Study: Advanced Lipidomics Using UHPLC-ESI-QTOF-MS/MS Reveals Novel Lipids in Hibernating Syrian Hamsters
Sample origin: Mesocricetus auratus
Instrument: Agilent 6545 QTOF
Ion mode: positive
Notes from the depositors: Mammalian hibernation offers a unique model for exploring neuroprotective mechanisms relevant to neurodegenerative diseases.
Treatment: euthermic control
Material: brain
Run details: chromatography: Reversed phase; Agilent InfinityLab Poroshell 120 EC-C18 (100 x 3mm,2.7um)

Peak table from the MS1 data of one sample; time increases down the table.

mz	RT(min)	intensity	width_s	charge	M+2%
258.181	1.59	1.1e3	148	-	-
149.023	1.60	2.2e3	8	-	-
447.343	1.60	8.9e2	16	1	-
738.418	1.60	7.6e2	10	-	-
316.285	1.60	7.5e2	4	-	-
664.382	1.62	2.8e3	4	1	-
650.366	1.62	2.6e3	5	-	-
353.269	1.62	1.5e3	9	-	-
406.315	1.62	1.0e3	7	-	-
263.237	1.62	9.3e2	10	-	-
455.348	1.62	9.2e2	60	-	-
596.356	1.64	5.5e3	5	1	8
570.282	1.64	5.3e3	5	1	-
592.264	1.64	1.3e3	5	-	-
708.408	1.64	1.1e3	8	1	-
252.123	1.64	1.0e3	127	-	-
684.408	1.65	4.1e3	5	1	-
610.371	1.65	3.2e3	4	1	-
429.332	1.65	3.1e3	8	1	-
670.392	1.65	2.6e3	5	-	-
433.305	1.65	1.1e3	11	-	-
724.405	1.65	7.8e2	8	-	-
357.301	1.67	2.1e3	8	-	-
409.311	1.67	1.9e3	10	-	-
489.367	1.67	1.7e3	6	1	-
682.392	1.67	1.5e3	6	-	-
397.293	1.67	1.2e3	6	-	-
668.378	1.67	9.6e2	6	-	-
603.293	1.67	8.8e2	4	-	-
321.239	1.67	8.7e2	17	-	-
652.382	1.69	3.6e3	6	1	22
680.341	1.69	1.7e3	5	1	-
268.235	1.69	1.1e3	16	-	-
473.373	1.69	1.0e3	4	-	-
638.367	1.69	7.9e2	7	-	-
223.116	1.70	5.2e3	164	-	-
666.397	1.70	3.7e3	6	1	-
371.327	1.70	2.0e3	8	-	-
236.128	1.70	1.8e3	152	-	-
374.327	1.70	1.8e3	5	-	-
680.412	1.70	1.6e3	6	1	-
640.382	1.70	1.0e3	6	-	-
355.284	1.72	6.9e3	9	1	-
395.277	1.72	2.6e3	11	1	-
373.296	1.72	2.3e3	4	-	-
281.247	1.72	1.8e3	10	1	-
368.279	1.72	1.4e3	5	-	-
521.395	1.72	1.1e3	5	-	-
426.332	1.72	9.9e2	4	-	-
626.365	1.72	9.5e2	7	-	-
148.097	1.74	7.3e3	165	-	-
668.411	1.74	1.4e3	9	-	-
441.788	1.74	1.2e3	6	2	-
682.426	1.74	9.7e2	9	-	-
413.305	1.74	9.4e2	21	-	-
412.306	1.75	1.7e3	8	-	-
628.345	1.75	1.1e3	5	-	-
347.257	1.75	8.5e2	11	-	-
720.442	1.75	7.8e2	7	-	-
302.269	1.75	7.5e2	4	-	-
694.428	1.77	2.3e3	6	1	-
307.263	1.77	1.3e3	9	-	-
622.372	1.77	1.1e3	7	1	-
325.274	1.77	1.1e3	11	-	-
398.313	1.79	5.7e3	153	-	-
397.309	1.79	4.9e3	4	-	-
415.320	1.79	4.3e3	5	-	-
455.313	1.79	3.1e3	5	1	-
638.402	1.79	3.0e3	5	1	-
416.335	1.79	2.7e3	6	-	-
383.327	1.79	1.9e3	8	1	-
468.308	1.79	1.8e3	5	-	-
710.424	1.79	1.1e3	10	1	-
328.285	1.79	1.1e3	4	-	-
469.322	1.79	9.7e2	9	-	-
360.275	1.79	8.3e2	24	-	-
618.338	1.80	2.2e3	5	-	-
692.413	1.80	1.4e3	7	1	-
771.392	1.80	1.2e3	5	1	-
696.439	1.80	1.2e3	16	-	-
654.407	1.80	1.1e3	4	-	-
400.299	1.80	7.6e2	14	-	-
924.014	1.82	1.2e3	244	-	-
722.460	1.82	9.4e2	6	-	-
678.397	1.82	7.9e2	8	-	-
291.232	1.82	7.9e2	27	-	-
473.324	1.84	3.3e3	5	1	-
509.395	1.84	1.7e3	4	-	-
176.138	1.84	1.3e3	80	-	-
142.948	1.84	1.2e3	72	-	-
708.443	1.84	1.1e3	7	-	-
267.232	1.85	3.5e3	23	-	-
632.353	1.85	3.2e3	4	1	-
668.423	1.85	1.7e3	6	1	-
325.236	1.85	1.7e3	22	1	-
450.358	1.85	8.0e2	4	-	-
517.400	1.87	4.0e3	4	1	-
114.092	1.87	3.8e3	243	-	-
288.290	1.87	3.4e3	7	1	-
511.397	1.87	1.6e3	499	-	-
